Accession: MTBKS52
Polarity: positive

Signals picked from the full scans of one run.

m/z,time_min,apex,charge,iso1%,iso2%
747.647,17.25,2.8e1,-,-,-
545.431,17.25,2.2e1,-,-,-
661.583,17.26,6.6e1,-,-,-
593.535,17.26,6.6e1,-,-,-
728.639,17.26,3.7e1,-,-,-
490.407,17.26,1.8e1,-,-,-
144.984,17.27,6.4e1,-,-,-
642.536,17.27,5.1e1,-,-,-
627.510,17.27,5.0e1,-,-,-
546.455,17.27,4.7e1,-,-,-
531.370,17.27,4.5e1,-,-,-
665.630,17.27,3.9e1,-,-,-
557.449,17.27,2.5e1,-,-,-
471.290,17.27,1.6e1,-,-,-
421.296,17.28,7.8e1,-,-,-
692.628,17.28,7.0e1,-,-,-
563.487,17.28,5.6e1,-,-,-
724.614,17.28,4.7e1,-,-,-
751.445,17.28,2.8e1,-,-,-
877.663,17.28,2.7e1,-,-,-
772.634,17.28,2.4e1,-,-,-
391.265,17.28,1.7e1,-,-,-
676.616,17.28,8.2e1,-,-,-
658.565,17.28,7.1e1,-,-,-
586.484,17.28,4.9e1,-,-,-
560.471,17.28,4.7e1,-,-,-
443.303,17.28,4.6e1,-,-,-
668.557,17.28,3.8e1,-,-,-
547.451,17.28,3.8e1,-,-,-
401.919,17.28,3.4e1,-,-,-
768.649,17.28,2.6e1,-,-,-
825.639,17.28,1.9e1,-,-,-
217.104,17.28,1.8e1,-,-,-
565.500,17.29,5.5e1,-,-,-
651.599,17.29,5.1e1,-,-,-
612.489,17.29,4.0e1,-,-,-
687.581,17.29,4.0e1,-,-,-
823.485,17.29,2.4e1,-,-,-
365.869,17.29,1.9e1,-,-,-
825.623,17.29,1.8e1,-,-,-
